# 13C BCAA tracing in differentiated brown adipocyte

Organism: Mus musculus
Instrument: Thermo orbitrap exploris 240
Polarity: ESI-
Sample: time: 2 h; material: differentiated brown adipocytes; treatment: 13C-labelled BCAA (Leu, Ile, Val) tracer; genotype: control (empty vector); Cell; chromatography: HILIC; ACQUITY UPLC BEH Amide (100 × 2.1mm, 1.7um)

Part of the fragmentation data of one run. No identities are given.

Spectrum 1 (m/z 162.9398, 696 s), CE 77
picco 61.988 int. 100, picco 118.993 int. 60, picco 116.921 int. 7, picco 45.994 int. 5, picco 119.051 int. 5, picco 135.946 int. 4, picco 68.026 int. 2

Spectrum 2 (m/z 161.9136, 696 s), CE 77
picco 115.921 int. 100, picco 99.926 int. 22, picco 161.914 int. 22, picco 61.988 int. 13, picco 134.048 int. 7, picco 118.993 int. 4, picco 70.918 int. 3, picco 154.109 int. 3

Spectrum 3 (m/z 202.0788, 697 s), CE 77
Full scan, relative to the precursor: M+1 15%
picco 137.941 int. 100, picco 117.929 int. 83, picco 159.009 int. 56, picco 61.988 int. 33, picco 150.955 int. 29, picco 72.009 int. 28, picco 111.108 int. 26

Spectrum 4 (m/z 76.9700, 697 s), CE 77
picco 76.970 int. 100, picco 59.967 int. 7

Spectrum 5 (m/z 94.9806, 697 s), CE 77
picco 76.970 int. 100, picco 94.981 int. 65, picco 75.962 int. 3

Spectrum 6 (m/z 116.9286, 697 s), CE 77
picco 116.929 int. 100, picco 99.926 int. 30

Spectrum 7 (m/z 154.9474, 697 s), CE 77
picco 154.947 int. 100, picco 59.014 int. 77, picco 76.970 int. 22, picco 94.981 int. 3, picco 85.004 int. 2

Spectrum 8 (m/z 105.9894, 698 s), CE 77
picco 59.997 int. 100, picco 105.989 int. 31, picco 54.909 int. 3, picco 85.078 int. 3

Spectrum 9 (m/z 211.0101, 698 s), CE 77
picco 197.992 int. 100, picco 194.901 int. 19, picco 76.970 int. 8, picco 106.919 int. 5, picco 122.002 int. 4, picco 96.000 int. 4, picco 127.079 int. 4, picco 177.071 int. 4

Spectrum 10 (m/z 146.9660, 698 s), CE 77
picco 61.988 int. 100, picco 45.993 int. 3

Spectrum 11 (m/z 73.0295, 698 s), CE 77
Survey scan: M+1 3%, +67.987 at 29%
picco 73.030 int. 100, picco 44.998 int. 2

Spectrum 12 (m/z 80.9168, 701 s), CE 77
picco 80.917 int. 100, picco 44.903 int. 2, picco 71.950 int. 2

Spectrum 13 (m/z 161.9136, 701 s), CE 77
picco 115.921 int. 100, picco 99.926 int. 21, picco 161.914 int. 20, picco 61.988 int. 18

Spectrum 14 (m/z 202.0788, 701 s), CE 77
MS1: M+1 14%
picco 137.941 int. 100, picco 117.929 int. 55, picco 66.010 int. 39, picco 152.937 int. 32, picco 67.080 int. 31, picco 159.010 int. 31, picco 125.062 int. 28, picco 89.919 int. 27

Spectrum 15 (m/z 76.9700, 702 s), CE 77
picco 76.970 int. 100, picco 59.967 int. 8

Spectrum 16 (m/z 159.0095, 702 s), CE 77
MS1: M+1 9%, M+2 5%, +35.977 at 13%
picco 159.009 int. 100, picco 119.017 int. 86, picco 76.970 int. 36, picco 60.975 int. 16, picco 129.056 int. 14, picco 116.940 int. 12, picco 103.074 int. 10

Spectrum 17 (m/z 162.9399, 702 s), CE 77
picco 61.988 int. 100, picco 118.993 int. 43, picco 116.921 int. 7, picco 135.945 int. 4, picco 45.994 int. 4, picco 100.926 int. 2, picco 54.049 int. 2

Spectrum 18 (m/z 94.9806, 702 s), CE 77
picco 76.970 int. 100, picco 94.981 int. 68, picco 75.962 int. 3

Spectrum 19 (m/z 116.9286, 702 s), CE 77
picco 116.929 int. 100, picco 99.926 int. 30

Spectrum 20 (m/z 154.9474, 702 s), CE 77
picco 154.948 int. 100, picco 59.014 int. 70, picco 76.970 int. 21, picco 94.981 int. 3, picco 85.004 int. 2

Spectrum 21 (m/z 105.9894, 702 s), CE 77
picco 59.997 int. 100, picco 105.990 int. 24, picco 40.596 int. 3, picco 63.524 int. 3, picco 63.146 int. 3, picco 67.745 int. 3, picco 47.631 int. 3, picco 53.174 int. 3, picco 42.218 int. 3, picco 41.529 int. 3

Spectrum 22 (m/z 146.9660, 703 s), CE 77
picco 61.988 int. 100, picco 45.993 int. 4

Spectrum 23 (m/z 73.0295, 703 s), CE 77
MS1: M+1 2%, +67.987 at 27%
picco 73.030 int. 100, picco 44.998 int. 1

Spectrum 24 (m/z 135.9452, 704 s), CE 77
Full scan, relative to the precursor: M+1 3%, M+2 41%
picco 109.942 int. 100, picco 135.945 int. 82, picco 66.010 int. 3

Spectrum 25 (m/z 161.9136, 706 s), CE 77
picco 115.921 int. 100, picco 99.926 int. 25, picco 161.914 int. 20, picco 61.988 int. 20, picco 134.048 int. 6, picco 99.930 int. 3

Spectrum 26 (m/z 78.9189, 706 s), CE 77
picco 78.919 int. 100, picco 63.962 int. 3, picco 61.964 int. 2, picco 74.268 int. 2, picco 47.693 int. 1, picco 51.383 int. 1

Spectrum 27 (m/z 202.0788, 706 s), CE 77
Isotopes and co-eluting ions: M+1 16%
picco 137.941 int. 100, picco 117.929 int. 87, picco 61.988 int. 44, picco 159.010 int. 39, picco 59.014 int. 32, picco 66.010 int. 31, picco 76.970 int. 28, picco 116.058 int. 27, picco 57.999 int. 26, picco 110.902 int. 24

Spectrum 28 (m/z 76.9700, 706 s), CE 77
picco 76.970 int. 100, picco 59.967 int. 7

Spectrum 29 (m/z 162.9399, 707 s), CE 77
picco 61.988 int. 100, picco 118.993 int. 48, picco 116.921 int. 8, picco 135.945 int. 3, picco 45.994 int. 3, picco 119.051 int. 2

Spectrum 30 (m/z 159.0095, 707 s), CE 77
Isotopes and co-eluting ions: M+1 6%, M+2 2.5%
picco 159.010 int. 100, picco 119.017 int. 97, picco 76.970 int. 37, picco 116.940 int. 24, picco 129.056 int. 24, picco 56.965 int. 14, picco 138.082 int. 12, picco 59.954 int. 12, picco 146.001 int. 12

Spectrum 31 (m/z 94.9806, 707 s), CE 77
picco 76.970 int. 100, picco 94.981 int. 67, picco 75.962 int. 3

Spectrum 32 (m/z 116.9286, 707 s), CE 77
picco 116.929 int. 100, picco 99.926 int. 32

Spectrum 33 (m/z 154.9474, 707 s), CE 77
picco 154.947 int. 100, picco 59.014 int. 79, picco 76.970 int. 21, picco 94.981 int. 3, picco 85.004 int. 2

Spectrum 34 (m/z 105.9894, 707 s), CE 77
picco 59.997 int. 100, picco 105.990 int. 25, picco 45.993 int. 4, picco 67.888 int. 3

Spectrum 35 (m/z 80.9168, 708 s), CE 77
picco 80.917 int. 100, picco 46.185 int. 1, picco 42.197 int. 1, picco 42.187 int. 1

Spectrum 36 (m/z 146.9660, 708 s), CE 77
picco 61.988 int. 100, picco 45.993 int. 3

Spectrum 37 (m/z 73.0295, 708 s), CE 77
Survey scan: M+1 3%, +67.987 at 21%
picco 73.030 int. 100, picco 44.998 int. 1

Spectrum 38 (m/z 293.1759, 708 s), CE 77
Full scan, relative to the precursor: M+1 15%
picco 221.155 int. 100, picco 236.106 int. 84, picco 274.881 int. 58, picco 220.147 int. 56, picco 214.915 int. 16, picco 293.179 int. 15, picco 96.960 int. 9, picco 275.881 int. 8, picco 154.948 int. 7, picco 126.905 int. 6

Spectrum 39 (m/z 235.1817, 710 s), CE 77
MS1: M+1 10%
picco 235.182 int. 100, picco 121.041 int. 29, picco 216.911 int. 16, picco 76.970 int. 15, picco 192.903 int. 6, picco 179.119 int. 5, picco 154.948 int. 4, picco 216.921 int. 4, picco 216.940 int. 3, picco 214.914 int. 3

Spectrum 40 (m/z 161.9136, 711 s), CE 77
picco 115.921 int. 100, picco 99.926 int. 26, picco 61.988 int. 24, picco 161.914 int. 23, picco 134.047 int. 4, picco 42.986 int. 3, picco 139.057 int. 3, picco 138.174 int. 3, picco 50.008 int. 3

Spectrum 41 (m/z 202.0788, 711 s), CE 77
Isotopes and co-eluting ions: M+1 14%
picco 117.929 int. 100, picco 137.941 int. 73, picco 159.010 int. 44, picco 61.988 int. 29, picco 76.970 int. 28, picco 69.891 int. 25, picco 119.018 int. 24, picco 190.927 int. 24

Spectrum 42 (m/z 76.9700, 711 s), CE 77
picco 76.970 int. 100, picco 59.967 int. 8

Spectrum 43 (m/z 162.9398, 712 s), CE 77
picco 61.988 int. 100, picco 118.993 int. 48, picco 116.921 int. 6, picco 45.994 int. 4, picco 119.050 int. 3, picco 135.945 int. 3

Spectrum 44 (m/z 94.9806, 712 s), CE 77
picco 76.970 int. 100, picco 94.981 int. 67, picco 75.962 int. 3

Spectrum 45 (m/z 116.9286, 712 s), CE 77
picco 116.929 int. 100, picco 99.926 int. 32

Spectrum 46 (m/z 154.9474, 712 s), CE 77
picco 154.947 int. 100, picco 59.014 int. 82, picco 76.970 int. 22, picco 94.981 int. 3

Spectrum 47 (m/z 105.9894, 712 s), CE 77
picco 59.997 int. 100, picco 105.989 int. 34, picco 87.975 int. 3, picco 57.893 int. 3

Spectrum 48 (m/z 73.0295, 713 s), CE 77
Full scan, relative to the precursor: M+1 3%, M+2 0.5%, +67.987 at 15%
picco 73.030 int. 100, picco 44.998 int. 1

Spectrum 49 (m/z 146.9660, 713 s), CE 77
picco 61.988 int. 100, picco 45.993 int. 3

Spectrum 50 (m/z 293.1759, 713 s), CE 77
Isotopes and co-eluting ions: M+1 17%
picco 221.155 int. 100, picco 236.105 int. 72, picco 274.881 int. 64, picco 220.147 int. 58, picco 293.179 int. 13, picco 214.914 int. 12, picco 96.960 int. 8, picco 275.881 int. 7, picco 192.116 int. 7, picco 126.905 int. 5

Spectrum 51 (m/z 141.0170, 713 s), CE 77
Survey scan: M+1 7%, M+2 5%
picco 59.014 int. 100, picco 110.940 int. 4, picco 61.988 int. 3, picco 41.999 int. 3

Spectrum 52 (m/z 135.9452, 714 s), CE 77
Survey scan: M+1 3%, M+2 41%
picco 109.942 int. 100, picco 135.945 int. 77, picco 66.010 int. 2

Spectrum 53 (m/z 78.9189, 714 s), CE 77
picco 78.919 int. 100, picco 63.962 int. 3, picco 74.143 int. 2, picco 71.156 int. 2, picco 66.943 int. 2, picco 75.105 int. 2, picco 76.427 int. 2, picco 47.959 int. 1

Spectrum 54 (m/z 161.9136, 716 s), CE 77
picco 115.921 int. 100, picco 99.926 int. 28, picco 161.913 int. 26, picco 61.988 int. 17, picco 134.047 int. 4, picco 118.992 int. 4, picco 89.087 int. 3, picco 80.081 int. 3

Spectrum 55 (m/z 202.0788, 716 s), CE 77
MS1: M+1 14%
picco 117.929 int. 100, picco 137.941 int. 85, picco 66.010 int. 56, picco 131.977 int. 34, picco 49.896 int. 27

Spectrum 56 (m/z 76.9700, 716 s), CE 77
picco 76.970 int. 100, picco 59.967 int. 8

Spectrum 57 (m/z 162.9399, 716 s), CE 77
picco 61.988 int. 100, picco 118.993 int. 46, picco 116.921 int. 6, picco 135.946 int. 4, picco 45.994 int. 3, picco 134.994 int. 2

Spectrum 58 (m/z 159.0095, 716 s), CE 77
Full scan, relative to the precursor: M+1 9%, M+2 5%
picco 119.017 int. 100, picco 159.010 int. 93, picco 76.970 int. 35, picco 60.975 int. 19, picco 116.929 int. 12, picco 46.987 int. 10

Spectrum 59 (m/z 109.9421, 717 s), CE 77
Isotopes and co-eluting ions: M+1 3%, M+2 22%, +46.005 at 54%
picco 109.942 int. 100, picco 41.999 int. 10, picco 96.930 int. 2

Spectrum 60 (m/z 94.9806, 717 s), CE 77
picco 76.970 int. 100, picco 94.981 int. 69, picco 75.962 int. 3

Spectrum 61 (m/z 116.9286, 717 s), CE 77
picco 116.929 int. 100, picco 99.926 int. 31, picco 100.926 int. 1

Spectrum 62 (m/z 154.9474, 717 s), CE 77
picco 154.947 int. 100, picco 59.014 int. 77, picco 76.970 int. 20, picco 94.981 int. 2

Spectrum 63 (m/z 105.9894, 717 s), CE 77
picco 59.997 int. 100, picco 105.989 int. 30, picco 45.993 int. 3, picco 49.629 int. 3, picco 55.252 int. 3, picco 40.310 int. 3, picco 55.432 int. 3, picco 44.746 int. 3, picco 43.719 int. 2, picco 59.417 int. 2

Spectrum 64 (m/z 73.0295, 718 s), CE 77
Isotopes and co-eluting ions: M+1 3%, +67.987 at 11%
picco 73.030 int. 100, picco 72.993 int. 3

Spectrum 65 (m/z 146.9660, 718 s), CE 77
picco 61.988 int. 100, picco 45.993 int. 4

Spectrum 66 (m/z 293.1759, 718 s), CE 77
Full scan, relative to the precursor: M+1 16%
picco 221.155 int. 100, picco 236.106 int. 89, picco 274.881 int. 63, picco 220.147 int. 61, picco 214.914 int. 16, picco 275.880 int. 13, picco 293.180 int. 12, picco 96.960 int. 10, picco 126.905 int. 8, picco 71.014 int. 8

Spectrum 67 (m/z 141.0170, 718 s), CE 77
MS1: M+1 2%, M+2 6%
picco 59.014 int. 100, picco 110.940 int. 6, picco 61.988 int. 3

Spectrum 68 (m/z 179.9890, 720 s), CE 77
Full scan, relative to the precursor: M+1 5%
picco 179.989 int. 100, picco 40.888 int. 52, picco 43.146 int. 49, picco 55.473 int. 48, picco 128.846 int. 47, picco 42.789 int. 44, picco 77.617 int. 43, picco 52.323 int. 43, picco 139.677 int. 42, picco 116.472 int. 42

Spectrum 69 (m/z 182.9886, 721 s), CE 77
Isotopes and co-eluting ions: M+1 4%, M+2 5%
picco 61.989 int. 100, picco 89.041 int. 47, picco 132.906 int. 47, picco 92.040 int. 40

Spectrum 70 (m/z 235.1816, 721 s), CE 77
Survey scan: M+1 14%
picco 57.854 int. 100, picco 80.378 int. 95, picco 55.372 int. 89, picco 67.045 int. 87, picco 64.676 int. 85, picco 62.248 int. 83, picco 161.133 int. 83, picco 66.327 int. 81

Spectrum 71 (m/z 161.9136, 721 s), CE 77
picco 115.921 int. 100, picco 49.607 int. 32, picco 106.622 int. 27, picco 91.435 int. 26, picco 80.406 int. 26, picco 148.272 int. 25
